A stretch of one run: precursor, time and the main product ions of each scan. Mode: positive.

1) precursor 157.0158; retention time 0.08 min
STRONG (20-100%): 54.9889, 98.9707, 128.0578. MEDIUM (5-20%): 54.9835, 82.0456. WEAK (0-5%): 96.9499.

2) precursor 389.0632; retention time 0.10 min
STRONG (20-100%): 116.9680, 195.0354, 371.0529. MEDIUM (5-20%): 134.9786, 389.0647. WEAK (0-5%): 152.9872, 329.0052.

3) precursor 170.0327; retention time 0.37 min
STRONG (20-100%): 152.0228, 170.0335. WEAK (0-5%): 152.0697.

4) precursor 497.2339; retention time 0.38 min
STRONG (20-100%): 136.9401, 218.9435, 234.9171, 316.9210, 497.2336. MEDIUM (5-20%): 300.9467, 332.8948, 398.9240. WEAK (0-5%): 112.8982, 166.9524, 201.9298, 202.9385, 202.9659, 300.9113, 414.8968.

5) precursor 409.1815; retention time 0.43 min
STRONG (20-100%): 114.8933, 310.8484, 409.1805. MEDIUM (5-20%): 112.8958, 136.9394, 176.8748, 210.8734, 212.8692, 212.9702, 234.9165, 308.8539. WEAK (0-5%): 138.9390, 212.8386, 218.9496, 236.9162, 250.9440, 310.9003, 310.9506, 311.0105, 311.1254, 348.7910.

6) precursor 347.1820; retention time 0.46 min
STRONG (20-100%): 166.9509, 347.1830. MEDIUM (5-20%): 120.9657, 136.9419, 287.0755. WEAK (0-5%): 112.8961, 114.8957, 136.9830, 138.9407, 138.9782, 150.9805, 226.9624, 248.9460, 249.0291, 249.0495, 249.0695, 264.9255, 264.9324, 265.1185, 286.9944, 287.0255, 287.1260.

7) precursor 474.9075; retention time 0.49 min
STRONG (20-100%): 112.8968, 136.9402, 294.8798, 294.9268, 376.9331, 392.9036. MEDIUM (5-20%): 88.0789, 114.8935, 116.8861, 166.9471, 180.9676, 234.9147, 290.8856, 316.8380, 332.9380, 338.8049, 376.9827, 392.9243. WEAK (0-5%): 192.8997, 256.8979.

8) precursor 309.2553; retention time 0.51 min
STRONG (20-100%): 236.1643, 292.2019, 309.2525. MEDIUM (5-20%): 123.1181, 209.1284, 218.1302. WEAK (0-5%): 57.0724, 81.0704, 112.8960, 125.0703, 126.0557, 136.9415, 170.1172, 191.1184, 208.1432, 208.1644, 273.2000.

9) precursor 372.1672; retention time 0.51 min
STRONG (20-100%): 356.2096, 372.1659. MEDIUM (5-20%): 335.8586, 355.1029, 355.1165. WEAK (0-5%): 59.0627, 105.0699, 112.8965, 144.9220, 186.1762, 261.9285, 356.2337.

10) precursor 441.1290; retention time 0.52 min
STRONG (20-100%): 441.1303. MEDIUM (5-20%): 236.8882, 277.0779, 380.9645. WEAK (0-5%): 114.8926, 176.8758, 254.9020, 312.8784, 343.1075.

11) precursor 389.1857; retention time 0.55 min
STRONG (20-100%): 105.0707, 195.0346, 389.1852. MEDIUM (5-20%): 106.0748, 107.0781, 116.9681, 121.0628, 275.1597, 371.0504, 372.2228. WEAK (0-5%): 78.0421, 79.0556, 85.0317, 116.9793, 119.0524, 122.0731, 134.9778, 291.0697, 302.1823, 371.0674, 371.3153, 372.3167.

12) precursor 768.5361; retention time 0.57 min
STRONG (20-100%): 376.2579, 393.2845. MEDIUM (5-20%): 751.5082, 768.5328.

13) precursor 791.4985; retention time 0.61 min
STRONG (20-100%): 414.2139, 415.2171, 416.2139. MEDIUM (5-20%): 387.1791, 388.1830, 404.2043, 405.2087.

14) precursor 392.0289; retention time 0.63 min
STRONG (20-100%): 374.2433. MEDIUM (5-20%): 375.2446, 376.2577. WEAK (0-5%): 262.1161, 271.9360, 275.1689, 318.1856.

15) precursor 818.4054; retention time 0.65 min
STRONG (20-100%): 387.1790, 415.2096, 432.2387. MEDIUM (5-20%): 119.0851, 281.1358, 404.2019, 818.4098. WEAK (0-5%): 135.0791, 267.1167, 414.2161, 442.2586.

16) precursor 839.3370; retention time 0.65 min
STRONG (20-100%): 425.1339, 453.1653. MEDIUM (5-20%): 839.3356.

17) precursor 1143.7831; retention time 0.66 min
STRONG (20-100%): 376.2581, 393.2849, 751.5067, 768.5342. MEDIUM (5-20%): 1143.7841.

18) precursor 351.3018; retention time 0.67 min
STRONG (20-100%): 278.2093, 351.2997. MEDIUM (5-20%): 123.1178, 212.1609. WEAK (0-5%): 81.0722, 84.0758, 95.0867, 109.0658, 167.1408, 250.2213, 260.1918, 279.9209, 334.2565, 334.2729.

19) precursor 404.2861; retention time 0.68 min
STRONG (20-100%): 105.0704, 121.0651, 387.1802. MEDIUM (5-20%): 147.0644, 267.1227, 331.1295, 404.2916. WEAK (0-5%): 69.0346, 83.0485, 93.0699, 111.0451, 119.0486, 129.0550, 175.0150, 281.0972.

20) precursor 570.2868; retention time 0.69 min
STRONG (20-100%): 195.0353, 570.2861. MEDIUM (5-20%): 116.9678. WEAK (0-5%): 152.9888, 376.2592.

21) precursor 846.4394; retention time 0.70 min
STRONG (20-100%): 415.2106, 432.2359, 846.4389. MEDIUM (5-20%): 119.0854, 281.1377. WEAK (0-5%): 135.0806.

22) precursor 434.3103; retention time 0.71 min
STRONG (20-100%): 417.2151, 434.3122. MEDIUM (5-20%): 59.0634, 119.0860, 374.2439. WEAK (0-5%): 107.0854, 120.0899, 121.0924, 130.0615, 135.0807, 136.0840, 137.0885, 281.1364, 282.1404, 283.1430, 318.1835, 376.2614.

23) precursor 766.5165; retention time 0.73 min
STRONG (20-100%): 376.2589, 393.2853. MEDIUM (5-20%): 374.2441, 453.1695, 749.4952, 766.5151. WEAK (0-5%): 391.2691, 454.1743.

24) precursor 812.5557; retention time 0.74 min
STRONG (20-100%): 376.2578, 398.2419, 420.2845, 437.3100. MEDIUM (5-20%): 336.2310, 393.2831, 404.2886, 421.3207, 795.5275. WEAK (0-5%): 437.1987, 437.3480, 438.3146, 454.1732, 627.5104.

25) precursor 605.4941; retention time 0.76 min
STRONG (20-100%): 230.2472, 605.4963. WEAK (0-5%): 177.1293, 178.1364, 207.1082, 208.1107, 263.1589, 264.1665, 476.2160, 603.4189.

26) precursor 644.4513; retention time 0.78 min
STRONG (20-100%): 230.2480, 644.4537. MEDIUM (5-20%): 450.3044.

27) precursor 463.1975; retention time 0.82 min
STRONG (20-100%): 59.0640, 298.9503, 450.2927, 463.1972. MEDIUM (5-20%): 376.2488, 446.1200, 446.3340, 450.2730, 461.6963. WEAK (0-5%): 230.2475, 241.0840, 314.9443, 406.2188, 454.3281.

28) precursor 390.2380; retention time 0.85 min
STRONG (20-100%): 372.2278, 390.2402. MEDIUM (5-20%): 196.0403, 288.1671, 306.1799, 316.1590, 357.2006, 372.0444. WEAK (0-5%): 57.0734, 116.9674, 117.9717, 134.9820, 135.9799, 195.0353, 195.0448, 222.1237, 232.1132, 316.1682, 329.9663, 355.2814, 373.2672.

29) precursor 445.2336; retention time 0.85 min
STRONG (20-100%): 59.0633, 445.2350. MEDIUM (5-20%): 195.0335, 428.2985. WEAK (0-5%): 116.9695, 195.0444, 338.9389.

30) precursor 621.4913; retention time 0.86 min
STRONG (20-100%): 230.2484, 621.4885. MEDIUM (5-20%): 361.2724, 392.2697. WEAK (0-5%): 106.1352, 358.1716, 427.3327, 524.4293.

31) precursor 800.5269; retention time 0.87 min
STRONG (20-100%): 392.2526. MEDIUM (5-20%): 374.2443, 409.2773, 783.4968, 800.5186. WEAK (0-5%): 308.1968.

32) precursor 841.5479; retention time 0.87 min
STRONG (20-100%): 450.3050, 841.5477. WEAK (0-5%): 823.9937, 824.4192.

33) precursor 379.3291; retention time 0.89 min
STRONG (20-100%): 292.2030, 306.2419, 362.2794, 379.3306. MEDIUM (5-20%): 123.1183, 214.9520. WEAK (0-5%): 149.0228, 154.9331, 196.9426, 209.1297, 232.9647, 236.1678, 240.1944, 256.9576, 258.9451, 258.9587, 274.8929, 275.0055, 318.9136, 334.2459.

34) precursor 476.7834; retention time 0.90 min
STRONG (20-100%): 59.0627, 59.0690, 346.2911, 376.2809, 403.2559, 418.2596, 441.3376, 459.3431, 464.3095, 467.8301. MEDIUM (5-20%): 101.1171, 123.1171, 320.1750, 376.2508, 377.2555.

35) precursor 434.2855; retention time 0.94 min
STRONG (20-100%): 59.0633, 434.2870. MEDIUM (5-20%): 120.0899, 320.2898, 417.2139, 417.2762. WEAK (0-5%): 119.0895, 151.0938, 271.2234, 370.2415, 376.2593.

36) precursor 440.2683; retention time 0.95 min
STRONG (20-100%): 180.9796, 198.9881, 311.1197, 423.2283, 423.2493, 440.2646. MEDIUM (5-20%): 57.0743, 71.0878, 99.0099, 113.1294, 339.2157, 380.0203. WEAK (0-5%): 57.0816, 215.9530.

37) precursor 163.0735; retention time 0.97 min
STRONG (20-100%): 77.0402, 105.0346, 163.0749. MEDIUM (5-20%): 53.0422. WEAK (0-5%): 50.0175, 51.0261, 91.0557, 95.0539, 145.0647.

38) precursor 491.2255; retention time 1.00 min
STRONG (20-100%): 434.2565, 449.2795, 478.3187, 491.2273. MEDIUM (5-20%): 59.0630, 285.1424, 300.1672, 329.2020, 390.2104, 405.2216, 448.2684, 476.2650, 476.7939, 478.7075. WEAK (0-5%): 195.0272, 283.0970, 301.1754, 365.1411, 377.1940, 430.9587, 431.1067, 433.2486.

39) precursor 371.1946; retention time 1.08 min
STRONG (20-100%): 59.0637, 268.2640, 371.1950. MEDIUM (5-20%): 195.0365. WEAK (0-5%): 116.9670, 232.9864, 275.2753, 311.0189, 315.1382, 329.0051.

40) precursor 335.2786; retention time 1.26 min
STRONG (20-100%): 195.0338, 274.9875, 335.2810. MEDIUM (5-20%): 89.0625, 133.0835, 177.1088, 215.0556, 216.9504, 256.9556, 256.9707. WEAK (0-5%): 59.0617, 71.0890, 85.0989, 135.0426, 195.1231.

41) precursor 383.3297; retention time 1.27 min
STRONG (20-100%): 176.1070, 325.2266, 383.3288. WEAK (0-5%): 59.0632, 281.1629.

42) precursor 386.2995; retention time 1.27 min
STRONG (20-100%): 59.0631, 386.2991. MEDIUM (5-20%): 327.0678, 351.2720. WEAK (0-5%): 123.1191, 165.0905, 269.2061, 281.1701, 369.2783.

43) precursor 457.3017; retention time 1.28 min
STRONG (20-100%): 59.0628, 256.9550, 396.9979, 457.3029. MEDIUM (5-20%): 234.8996, 293.0027, 315.0041, 334.9882, 336.9685, 354.9803, 355.2157, 396.9193, 399.2382, 399.2509. WEAK (0-5%): 299.1550, 423.2407.

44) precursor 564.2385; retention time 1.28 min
STRONG (20-100%): 367.1784, 503.1843, 564.2436. MEDIUM (5-20%): 133.0630, 367.2032, 521.2227, 547.2625. WEAK (0-5%): 161.9722, 179.9776, 192.9556, 423.2219.

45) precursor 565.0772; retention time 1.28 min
STRONG (20-100%): 195.0375, 371.0518. MEDIUM (5-20%): 268.9465, 310.9968, 329.0084, 353.0432, 504.2070, 565.0785. WEAK (0-5%): 116.9695, 310.9884, 311.0118, 328.9954, 503.1839, 547.3005.

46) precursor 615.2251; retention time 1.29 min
STRONG (20-100%): 495.1305, 573.1832, 615.2245. MEDIUM (5-20%): 377.0399, 377.0548, 421.2363, 455.0987. WEAK (0-5%): 119.0898, 417.0890.

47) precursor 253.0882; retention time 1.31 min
STRONG (20-100%): 59.0636, 116.9687, 195.0359. MEDIUM (5-20%): 134.9791, 253.0894. WEAK (0-5%): 88.9392, 114.9542, 152.9879.

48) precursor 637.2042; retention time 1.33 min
STRONG (20-100%): 595.1564, 637.2004. MEDIUM (5-20%): 595.1804. WEAK (0-5%): 410.8071, 426.9121, 474.9095, 592.9069, 619.4173, 635.1536.

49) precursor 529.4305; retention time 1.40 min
STRONG (20-100%): 388.2906, 529.4283. MEDIUM (5-20%): 59.0626, 387.2848, 411.1153, 471.3703. WEAK (0-5%): 81.0686, 91.0528, 133.0824, 261.1169, 335.1201, 357.2990, 367.3013, 451.1251, 469.2929, 485.0227.

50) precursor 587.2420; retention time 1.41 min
STRONG (20-100%): 587.2399. MEDIUM (5-20%): 59.0630. WEAK (0-5%): 184.0713, 184.0787, 195.0396, 393.3400, 482.9286, 526.9458.

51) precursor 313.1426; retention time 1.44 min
STRONG (20-100%): 91.0550, 149.0220, 205.0855. MEDIUM (5-20%): 268.2551, 313.1394. WEAK (0-5%): 59.0593.

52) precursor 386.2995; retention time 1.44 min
STRONG (20-100%): 59.0624, 327.0795, 369.1279. MEDIUM (5-20%): 326.2033, 341.0846, 369.2566. WEAK (0-5%): 77.0403, 268.1696.

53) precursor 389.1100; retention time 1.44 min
STRONG (20-100%): 116.9685, 195.0361. MEDIUM (5-20%): 371.0569. WEAK (0-5%): 134.9746, 152.9884.

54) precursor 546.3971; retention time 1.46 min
STRONG (20-100%): 529.3708, 546.3971. MEDIUM (5-20%): 184.0729, 291.2315, 403.2313. WEAK (0-5%): 71.0863, 89.0610, 121.0668, 133.0871, 147.0797, 165.0931, 177.1126, 209.1164, 247.2054, 315.1752, 335.2574, 403.2566, 449.4014, 485.3391, 528.3463, 529.1859, 529.2576.

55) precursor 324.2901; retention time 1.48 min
STRONG (20-100%): 307.2752, 324.2889. MEDIUM (5-20%): 67.0571, 69.0731, 163.1495, 279.0955, 307.1800, 307.2393, 307.2533. WEAK (0-5%): 207.1852, 263.9943.

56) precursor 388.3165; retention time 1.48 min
STRONG (20-100%): 59.0632, 388.3173. MEDIUM (5-20%): 129.0533, 147.0623, 267.1577, 268.1635, 371.3198. WEAK (0-5%): 59.0864, 111.0434, 133.0871, 328.1902, 346.1975, 371.1120, 371.2148, 371.2289.

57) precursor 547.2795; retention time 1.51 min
STRONG (20-100%): 59.0629, 547.2732. MEDIUM (5-20%): 184.0726, 291.2292, 487.0396, 530.3759. WEAK (0-5%): 121.0672, 133.0860, 195.0336, 217.0188, 247.2038, 383.1285, 383.1490, 401.1419, 403.2236, 404.2356, 425.1462, 427.0104, 445.0158, 445.0536, 529.3490, 529.3740.

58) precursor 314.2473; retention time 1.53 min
STRONG (20-100%): 314.2504. MEDIUM (5-20%): 57.0721, 91.0556, 149.0200, 152.1109, 166.1567, 180.1379, 194.1531, 279.2344, 297.2413, 297.2733. WEAK (0-5%): 81.0674, 92.0592, 119.0880, 121.1029, 124.1078, 125.1327, 135.1208, 149.1342, 150.0266, 161.1308, 183.1747.

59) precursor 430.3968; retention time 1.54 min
STRONG (20-100%): 59.0627, 115.0752, 171.0331, 267.1792, 430.4026. MEDIUM (5-20%): 69.0727, 101.0710, 269.1760.

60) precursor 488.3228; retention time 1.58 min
STRONG (20-100%): 391.3417. MEDIUM (5-20%): 59.0651, 89.0558, 195.1232, 270.0992, 359.2032. WEAK (0-5%): 210.0800, 428.2171.

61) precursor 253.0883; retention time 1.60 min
STRONG (20-100%): 59.0630, 116.9678, 195.0358. MEDIUM (5-20%): 253.0898. WEAK (0-5%): 88.9373, 134.9782, 152.9885.

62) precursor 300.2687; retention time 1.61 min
STRONG (20-100%): 283.2685, 300.2672. MEDIUM (5-20%): 58.0684, 109.1032, 121.1128, 130.9347, 180.1786, 187.0074, 282.2751, 283.1741, 283.1948, 283.2338. WEAK (0-5%): 59.0637, 149.1307, 170.1059, 171.0238, 180.9741, 187.9976, 244.0629, 259.0751, 265.2154, 265.2532.

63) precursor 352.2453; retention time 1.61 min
STRONG (20-100%): 81.0200, 150.0872, 165.1116, 194.1150, 210.1118, 352.2466. MEDIUM (5-20%): 94.0276, 164.1056, 192.1005, 193.1045, 193.1413, 207.1566, 208.1296, 222.1447, 235.1898, 236.1592, 252.1584, 306.2404, 335.2818, 350.2300. WEAK (0-5%): 250.1736, 334.3004.

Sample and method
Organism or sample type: Mus musculus
This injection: health: diabetic; material: Retina; genotype: db/db diabetic; method: positive ion mode
Data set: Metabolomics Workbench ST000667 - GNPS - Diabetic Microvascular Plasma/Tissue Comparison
